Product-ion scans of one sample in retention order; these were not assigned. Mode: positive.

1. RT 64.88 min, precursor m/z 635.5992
617.634(100)  618.421(14)  266.208(10)  267.213(9)  393.268(8)
265.254(4)  284.237(3)  605.663(2)

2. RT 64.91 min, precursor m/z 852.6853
184.022(100)  793.671(52)  711.644(15)  792.658(10)  809.680(3)
729.816(3)  834.828(3)

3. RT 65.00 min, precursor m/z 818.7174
183.986(100)  633.708(23)  800.823(21)  185.078(19)  677.709(9)
759.642(8)  186.038(6)  709.605(2)

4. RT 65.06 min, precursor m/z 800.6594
183.983(100)  741.732(21)  548.392(16)  532.351(5)  740.737(4)
547.377(3)  536.461(3)  782.916(3)  294.918(2)  504.402(2)
473.320(2)

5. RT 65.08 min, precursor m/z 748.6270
183.932(100)  184.999(4)  730.615(2)  729.733(2)  510.579(2)

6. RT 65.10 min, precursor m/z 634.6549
266.284(100)  616.638(41)  368.388(31)  284.295(15)  634.649(7)
97.101(2)  109.101(2)  95.086(2)

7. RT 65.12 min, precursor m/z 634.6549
616.695(100)  266.233(29)  617.483(10)  284.253(7)  368.389(6)

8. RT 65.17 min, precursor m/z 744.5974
183.993(100)  725.867(18)  603.584(14)  684.627(12)  685.637(10)
726.737(6)  504.423(4)  686.899(3)  700.451(3)  658.739(3)
480.510(3)  687.721(3)  696.632(3)  714.845(2)  478.531(2)
537.625(2)

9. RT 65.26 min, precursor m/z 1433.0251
1415.233(100)  1401.095(80)  813.666(55)  1373.504(52)  793.649(45)
1338.828(44)  1031.079(43)  832.611(42)  1372.014(37)  1409.837(35)
1066.021(33)  802.735(32)  1069.612(32)  1117.935(31)  1108.044(30)
858.606(30)  845.668(29)  903.824(28)

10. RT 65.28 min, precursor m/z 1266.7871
1249.295(100)  990.205(99)  1126.765(98)  1125.168(97)  1189.214(97)
1221.047(78)  879.222(61)  1184.547(61)  702.555(58)  1223.324(55)
870.052(55)  1248.118(52)  986.061(50)  1263.557(48)  910.675(41)
1204.414(40)  922.688(40)  1074.535(37)

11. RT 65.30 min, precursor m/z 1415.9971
1399.190(100)  1373.649(76)  867.743(75)  1358.751(75)  1398.153(69)
1218.203(60)  1367.837(57)  1397.423(54)  1055.817(44)  1357.143(39)
1254.019(39)  1352.603(39)  1083.794(37)  1372.220(36)  837.583(36)
866.347(35)  679.370(34)  575.442(33)

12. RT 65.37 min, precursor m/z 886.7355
868.747(100)  843.563(90)  184.115(84)  827.667(54)  869.631(54)
520.510(38)  703.665(30)  436.722(26)  828.814(25)  631.589(24)
752.577(23)  689.629(23)  602.065(23)  479.495(21)  643.331(20)
824.055(17)  592.441(16)  558.453(16)

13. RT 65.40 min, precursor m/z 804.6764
184.027(100)  185.072(37)  186.107(11)  663.700(4)  791.358(2)

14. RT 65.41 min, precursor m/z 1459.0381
871.534(100)  883.652(54)  858.691(48)  1442.296(42)  1441.176(40)
1440.455(39)  1427.256(39)  859.499(31)  867.516(29)  1073.899(28)
778.646(27)  899.493(25)  1092.242(24)  1414.944(24)  1399.128(23)
1330.500(22)  832.374(21)  886.675(20)

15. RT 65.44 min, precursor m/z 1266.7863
1209.421(100)  1250.959(96)  824.789(45)  1252.062(37)  970.738(34)
1128.590(34)  957.066(28)  1026.500(28)  958.822(27)  934.815(27)
611.590(26)  1206.329(25)  850.794(25)  1202.749(25)  845.732(24)
1232.754(24)  830.974(24)  621.570(24)

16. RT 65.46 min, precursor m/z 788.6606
184.054(100)  770.853(36)  732.395(7)  605.842(6)  532.771(6)
478.673(6)  503.226(5)  504.314(4)  662.792(4)  496.713(4)
725.751(4)  185.141(4)  548.378(3)  647.793(2)  561.966(2)

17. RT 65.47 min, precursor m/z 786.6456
184.044(100)  777.453(11)  780.382(9)  503.169(8)  516.417(8)
462.500(8)  395.424(7)  769.166(7)  392.322(6)  663.848(6)
688.633(6)  751.428(5)  745.027(4)  645.622(4)  768.291(3)
187.052(3)  761.899(3)  474.469(3)

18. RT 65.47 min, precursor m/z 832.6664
184.073(100)  185.077(12)  691.650(11)  186.078(8)  125.000(3)

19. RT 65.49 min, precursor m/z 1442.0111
865.725(100)  1424.465(83)  1291.911(63)  866.401(53)  893.616(50)
877.495(50)  839.410(43)  867.437(42)  837.637(40)  821.452(37)
850.560(35)  852.719(35)  1189.340(32)  848.415(32)  864.896(30)
576.576(30)  849.506(30)  1374.289(24)

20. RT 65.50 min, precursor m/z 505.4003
487.368(100)  420.451(37)  351.363(32)  380.219(30)  435.474(28)
317.283(23)  455.555(20)  337.309(19)  469.449(19)  445.294(16)
295.218(15)  447.288(12)  121.065(10)  446.498(9)  471.362(8)
444.323(8)  231.226(7)  474.230(7)

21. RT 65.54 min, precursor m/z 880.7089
821.762(100)  183.998(100)  862.754(33)  739.731(32)  185.011(18)
837.765(18)  697.658(10)  695.598(10)  757.733(7)  598.592(7)
863.911(7)  593.435(7)  852.665(6)  860.477(5)  624.667(5)
782.830(5)  186.020(5)  820.645(5)

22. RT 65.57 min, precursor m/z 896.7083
853.655(100)  528.134(26)  837.825(24)  879.134(23)  773.773(20)
492.555(19)  878.089(18)  632.370(17)  637.621(13)  880.031(11)
755.810(8)  868.946(8)  405.358(8)  601.821(8)  807.857(8)
798.525(8)  660.474(8)  318.899(8)

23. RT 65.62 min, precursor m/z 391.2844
279.164(100)  149.071(85)  261.083(28)  113.080(22)  166.980(20)
373.375(6)  374.245(5)  331.352(2)

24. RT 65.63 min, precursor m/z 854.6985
183.994(100)  811.747(25)  713.605(16)  731.657(11)  795.869(11)
837.216(9)  592.777(8)  810.681(6)  836.215(5)  476.437(4)
815.683(3)  697.370(3)  796.646(3)  671.644(3)  730.583(3)
545.613(3)  794.822(3)  812.699(3)

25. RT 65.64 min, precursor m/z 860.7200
817.706(100)  801.738(78)  773.505(73)  184.067(66)  842.751(42)
803.785(39)  578.331(38)  843.582(35)  524.435(34)  490.388(29)
604.373(25)  853.098(22)  748.640(20)  802.917(20)  737.398(19)
798.888(19)  761.505(17)  719.776(16)

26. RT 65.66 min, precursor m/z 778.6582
183.957(100)  654.636(49)  185.070(30)  186.017(12)  760.634(5)
392.265(4)  761.582(3)  743.785(2)

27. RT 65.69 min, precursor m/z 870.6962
183.999(100)  852.514(4)  492.262(4)  588.399(3)  811.847(3)
685.791(3)  504.501(2)

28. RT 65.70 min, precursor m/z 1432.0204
1414.135(100)  1374.328(68)  857.554(65)  608.467(62)  616.943(56)
826.755(46)  1196.718(46)  1357.300(46)  1413.314(46)  469.523(45)
850.062(45)  1169.082(44)  779.821(38)  1273.147(38)  882.691(38)
1326.423(37)  820.611(35)  939.417(34)

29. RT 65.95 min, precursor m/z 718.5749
184.022(100)  700.744(17)  577.539(11)  593.516(9)  701.674(7)
579.500(4)  699.726(4)  658.743(2)

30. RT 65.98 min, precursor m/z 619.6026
363.440(100)  345.352(40)  601.492(8)  297.280(6)  281.328(6)
289.292(6)  261.158(6)  583.759(6)  307.277(5)  137.079(4)
309.377(4)  483.196(4)  177.160(4)  373.387(3)  354.884(3)
165.188(3)  379.405(3)  553.659(3)

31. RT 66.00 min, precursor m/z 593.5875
281.296(100)  337.335(88)  183.152(33)  297.344(27)  141.184(26)
169.184(25)  155.033(23)  353.374(21)  211.260(20)  309.363(16)
575.569(16)  221.280(15)  263.141(14)  576.520(14)  253.283(13)
126.962(13)  113.035(11)  311.034(11)

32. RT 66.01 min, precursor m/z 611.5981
356.076(100)  357.094(90)  593.564(90)  355.086(78)  283.330(27)
594.454(23)  551.542(19)  555.516(13)  602.273(12)  372.132(11)
311.320(10)  281.244(9)  341.237(8)  464.558(8)  509.934(7)
523.425(7)  501.484(7)  256.285(7)

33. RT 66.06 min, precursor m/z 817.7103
463.186(100)  799.754(98)  693.728(87)  565.408(45)  184.010(43)
699.946(38)  758.671(35)  347.268(35)  467.308(32)  671.776(28)
560.543(28)  535.331(24)  605.443(24)  788.136(22)  719.631(18)
449.470(18)  598.647(17)  579.611(15)

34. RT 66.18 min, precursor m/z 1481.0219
274.969(100)  603.529(36)  604.532(30)  605.540(30)  276.973(26)
1297.916(20)  602.523(16)  606.543(14)  275.971(14)  256.958(10)
601.516(9)  1262.881(8)  266.255(7)  879.496(7)  941.300(5)
1160.161(5)  443.824(5)  831.039(5)

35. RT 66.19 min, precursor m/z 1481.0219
878.594(100)  879.575(90)  877.563(88)  876.555(58)  880.544(56)
604.662(35)  605.652(28)  603.547(26)  875.637(21)  602.505(16)
601.520(9)  860.252(8)  606.694(7)  858.360(6)  881.530(6)
893.646(5)  1481.042(5)  862.645(5)

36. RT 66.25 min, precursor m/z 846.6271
648.357(100)  590.231(87)  530.457(78)  184.068(53)  787.749(50)
766.566(48)  609.308(41)  291.216(41)  720.742(40)  776.545(40)
837.858(40)  636.462(39)  634.918(39)  806.474(38)  786.727(38)
607.304(34)  829.994(33)  811.985(33)

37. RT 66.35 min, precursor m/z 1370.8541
1354.174(100)  826.548(60)  1285.022(59)  1359.407(56)  1314.293(56)
1336.213(50)  1353.391(45)  825.507(45)  1039.562(36)  1352.600(36)
1281.596(33)  1311.951(32)  1326.339(31)  309.264(31)  1240.064(30)
1183.076(28)  1335.592(27)  1253.915(25)

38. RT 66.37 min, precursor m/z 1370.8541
809.550(100)  1353.295(95)  825.190(53)  1352.362(48)  1310.926(47)
1327.982(38)  1131.759(36)  1334.795(36)  1315.042(33)  1256.188(31)
1310.145(29)  1293.437(29)  429.322(27)  874.414(26)  465.524(26)
1006.517(23)  1208.895(23)  885.639(23)

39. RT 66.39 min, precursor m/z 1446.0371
1428.824(100)  868.565(94)  871.576(74)  1339.987(70)  1427.203(62)
1144.927(58)  853.656(55)  864.603(42)  817.376(41)  1173.990(41)
1417.453(36)  1150.829(32)  1091.948(31)  1077.413(29)  849.678(29)
736.906(29)  506.546(27)  850.564(27)

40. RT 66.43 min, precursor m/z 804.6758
184.001(100)  185.006(26)  186.063(10)  786.432(3)  761.665(3)
566.660(2)

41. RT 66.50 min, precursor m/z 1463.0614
875.565(100)  1445.269(100)  859.432(99)  886.408(82)  1444.368(75)
1377.910(74)  576.449(64)  835.661(58)  1446.203(57)  601.528(52)
877.679(52)  873.546(52)  871.386(51)  887.869(47)  861.586(42)
1279.898(40)  853.690(38)  1419.347(38)

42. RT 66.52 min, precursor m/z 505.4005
487.197(100)  227.248(82)  445.188(50)  447.150(49)  469.908(43)
237.145(43)  407.493(41)  281.273(40)  487.848(30)  233.064(28)
189.096(23)  297.072(23)  488.591(18)  163.180(17)  139.146(15)
109.105(14)  185.125(14)  325.207(13)

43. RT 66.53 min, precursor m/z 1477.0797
875.502(100)  876.548(98)  601.577(34)  873.611(31)  874.510(25)
899.581(18)  877.505(18)  602.515(18)  900.612(8)  882.671(8)
878.444(8)  604.694(7)  856.507(6)  902.666(6)  603.549(6)
850.704(6)  855.606(6)  871.565(5)

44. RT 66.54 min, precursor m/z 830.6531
689.716(100)  184.011(55)  185.018(12)  812.860(5)  186.101(3)

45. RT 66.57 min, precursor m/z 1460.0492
1441.863(100)  1429.018(75)  899.655(65)  1401.959(60)  880.346(45)
1442.645(44)  1410.115(42)  1416.647(41)  826.397(39)  1401.007(38)
603.610(37)  802.664(34)  1374.837(34)  1354.252(34)  872.625(34)
1275.922(34)  881.631(33)  809.801(30)

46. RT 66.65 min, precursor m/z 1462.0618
875.629(100)  859.507(74)  1443.972(57)  1376.906(37)  861.643(35)
855.454(31)  603.682(30)  1444.851(28)  863.537(28)  1127.656(26)
1443.183(23)  841.657(22)  913.603(22)  899.588(22)  601.397(21)
869.467(20)  887.516(19)  873.670(18)

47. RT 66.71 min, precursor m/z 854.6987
183.980(100)  795.685(9)  592.661(4)  811.723(3)  836.980(3)

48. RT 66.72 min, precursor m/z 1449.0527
855.588(100)  873.628(86)  1432.250(83)  899.593(72)  1033.905(54)
1438.668(50)  1405.268(49)  1032.581(49)  847.594(47)  1431.221(46)
849.718(44)  874.669(39)  575.495(36)  911.078(35)  1417.025(31)
875.559(27)  805.152(25)  1027.331(24)

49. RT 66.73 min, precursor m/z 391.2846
279.109(100)  148.997(71)  113.089(24)  261.176(23)  167.050(18)
373.322(11)  374.111(5)

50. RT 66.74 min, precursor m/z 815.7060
183.983(100)  798.825(24)  393.404(6)  185.061(6)  675.717(4)
478.461(4)  392.428(3)  757.684(3)  394.359(3)  476.534(3)
424.455(2)

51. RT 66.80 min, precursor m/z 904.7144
845.741(100)  184.018(83)  861.732(42)  887.201(37)  621.299(30)
622.316(29)  844.619(27)  520.280(25)  806.626(22)  763.840(22)
464.452(20)  883.107(17)  886.447(14)  530.505(14)  847.051(14)
552.919(13)  599.562(13)  546.546(13)

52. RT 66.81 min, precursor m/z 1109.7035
1051.796(100)  1092.039(17)  1091.191(10)  389.032(7)  1052.521(6)
1049.659(5)  954.079(5)  507.398(5)  1022.232(5)  765.512(5)
1065.890(5)  662.724(4)  1069.904(4)  661.742(4)  1100.500(4)
1063.831(4)  830.121(4)  837.843(3)

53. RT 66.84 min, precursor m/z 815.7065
183.976(100)  797.750(42)  392.371(15)  476.487(11)  477.471(9)
393.320(9)  424.498(5)  423.499(4)  364.273(4)  185.050(3)
452.474(3)  559.667(3)

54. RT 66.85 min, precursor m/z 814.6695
184.005(100)  476.401(92)  392.282(92)  796.730(58)  423.413(30)
364.316(23)  451.544(12)  448.418(10)  339.398(8)  390.359(8)
797.714(8)  755.458(8)  420.483(8)  673.681(5)  629.812(4)
425.458(4)  716.655(3)  771.522(3)

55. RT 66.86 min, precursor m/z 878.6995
184.005(100)  819.761(52)  604.475(21)  818.665(6)  695.774(5)
860.656(5)  283.309(4)  592.627(3)  737.791(3)  835.837(3)
835.160(2)  820.772(2)  184.819(2)

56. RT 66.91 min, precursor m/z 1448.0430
847.477(100)  1429.657(48)  873.594(39)  1430.813(39)  855.567(38)
875.739(31)  871.579(28)  1387.030(23)  846.582(19)  1416.152(19)
1054.957(19)  523.364(19)  1404.620(17)  881.735(17)  823.788(16)
832.604(15)  1361.204(15)  601.739(14)

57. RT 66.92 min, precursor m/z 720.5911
183.970(100)  595.453(10)  703.663(6)  702.673(5)  594.552(4)
579.524(2)  185.043(2)

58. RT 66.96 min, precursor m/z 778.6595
183.983(100)  654.655(55)  185.007(30)  743.694(25)  392.220(22)
761.606(17)  760.595(12)  185.968(11)  593.617(9)  742.933(8)
522.501(7)  390.145(5)  387.277(5)  718.923(4)  393.989(4)
539.621(3)  720.658(3)  508.416(3)

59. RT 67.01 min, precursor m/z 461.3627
443.452(100)  155.201(18)  444.327(18)  289.199(17)  303.167(14)
208.961(13)  404.302(13)  405.361(13)  181.224(12)  206.943(10)
433.251(10)  417.292(10)  415.459(9)  403.169(9)  291.025(9)
425.226(8)  419.221(8)  321.265(8)

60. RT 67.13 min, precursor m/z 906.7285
847.853(100)  184.056(45)  889.106(35)  863.611(27)  890.318(27)
723.681(25)  887.779(16)  803.662(14)  848.854(13)  734.539(12)
428.885(12)  790.783(12)  653.451(11)  770.607(11)  598.637(10)
891.838(9)  861.062(9)  343.207(9)

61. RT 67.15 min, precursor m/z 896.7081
877.992(100)  492.457(88)  878.964(78)  837.707(66)  464.537(63)
836.623(62)  183.961(42)  809.897(41)  854.927(40)  838.649(37)
879.714(37)  591.567(36)  641.477(29)  853.646(28)  613.547(27)
490.440(26)  835.925(26)  871.393(24)

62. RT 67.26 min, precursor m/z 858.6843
184.064(100)  575.402(99)  799.871(65)  675.547(37)  573.782(35)
734.536(34)  778.948(31)  830.984(29)  754.221(26)  601.744(25)
838.174(25)  840.170(24)  842.389(24)  709.648(24)  814.636(23)
798.527(21)  606.720(21)  821.712(19)

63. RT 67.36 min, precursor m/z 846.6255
787.745(100)  829.147(74)  594.432(67)  828.226(61)  593.325(46)
592.547(40)  837.584(39)  770.043(37)  817.977(37)  595.487(37)
490.531(35)  722.667(33)  802.697(31)  561.474(31)  748.536(29)
574.668(28)  710.879(27)  832.143(25)

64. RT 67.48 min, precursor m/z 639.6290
621.604(100)  311.272(45)  283.313(44)  622.481(44)  312.263(34)
284.281(23)  580.544(11)  581.622(7)  383.348(6)  582.561(6)
596.565(5)  612.326(5)  233.083(5)  526.344(5)  539.550(5)
594.337(4)  439.527(4)  502.687(4)

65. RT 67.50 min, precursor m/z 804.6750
184.001(100)  184.993(26)  186.063(16)  786.666(7)  761.744(4)
703.766(4)  680.800(4)  488.441(3)  621.726(3)  780.920(3)
774.574(2)  689.530(2)  619.721(2)

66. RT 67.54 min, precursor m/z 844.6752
720.698(100)  593.403(95)  462.187(72)  785.686(54)  184.070(48)
827.130(29)  649.330(26)  786.606(25)  514.319(23)  661.461(22)
747.498(21)  698.459(20)  825.837(19)  635.409(18)  494.158(17)
681.685(16)  633.159(15)  589.466(15)

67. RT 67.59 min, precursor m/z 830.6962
184.023(100)  689.706(27)  185.068(21)  812.949(9)  186.101(8)
771.712(2)  811.996(2)  823.527(2)

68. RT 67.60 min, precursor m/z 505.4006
487.416(100)  488.838(40)  347.241(14)  253.045(12)  495.310(11)
221.166(10)  463.262(9)  503.174(9)  282.263(8)  435.833(8)
301.172(8)  431.460(8)  252.066(7)  409.388(5)  251.195(5)
446.351(5)  460.363(4)  443.267(4)

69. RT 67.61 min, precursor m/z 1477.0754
876.499(100)  875.620(94)  601.599(49)  602.533(33)  874.528(31)
873.547(25)  877.486(17)  899.453(16)  900.606(15)  1458.479(14)
850.515(14)  599.498(12)  858.439(12)  1459.162(12)  882.618(12)
855.498(11)  901.732(9)  878.563(8)

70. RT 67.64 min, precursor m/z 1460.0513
1423.477(100)  1442.434(98)  853.479(85)  859.638(81)  881.603(78)
1414.517(69)  1443.237(68)  1328.451(56)  1350.421(55)  879.447(51)
836.771(44)  1313.770(38)  821.238(38)  1096.178(37)  1430.061(36)
876.607(35)  1198.965(35)  858.645(34)

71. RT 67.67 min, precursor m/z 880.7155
183.994(100)  837.706(45)  821.656(41)  739.708(24)  697.688(7)
820.572(3)  614.594(3)  184.935(3)

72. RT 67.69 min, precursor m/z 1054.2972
355.093(100)  429.165(54)  503.106(42)  281.005(39)  1036.068(35)
1037.132(24)  341.025(17)  267.060(15)  248.988(6)  993.970(6)
1021.167(5)  415.217(5)  264.971(4)  991.977(4)  1018.043(4)
577.226(4)  251.019(4)  369.121(4)

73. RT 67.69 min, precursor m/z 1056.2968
1039.245(100)  504.212(56)  281.105(50)  1023.440(44)  423.968(42)
1038.104(40)  1027.046(40)  355.141(36)  1013.938(35)  1011.183(32)
607.648(30)  268.939(26)  1019.987(25)  574.724(22)  968.068(22)
327.033(21)  357.084(20)  967.302(20)

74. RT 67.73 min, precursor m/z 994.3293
221.084(100)  225.043(78)  149.045(59)  299.062(40)  239.095(39)
281.051(32)  295.103(21)  400.997(14)  355.070(11)  184.073(10)
167.055(9)  207.033(7)  369.122(6)  209.011(6)  641.980(6)
623.965(5)  316.904(4)  285.009(4)

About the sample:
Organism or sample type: Homo sapiens
Instrument: LTQ Orbitrap Velos
Study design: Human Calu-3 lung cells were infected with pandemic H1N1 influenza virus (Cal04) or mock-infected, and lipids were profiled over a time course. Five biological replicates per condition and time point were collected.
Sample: treatment: mock infection; method: lipidomics LC-MS/MS, positive mode, C18 column, LTQ Orbitrap Velos; strain: Calu-3; material: cultured lung cells, lipid extract; time: 0 h; extract: MPLEx chloroform/methanol, organic phase (lipids)
Title: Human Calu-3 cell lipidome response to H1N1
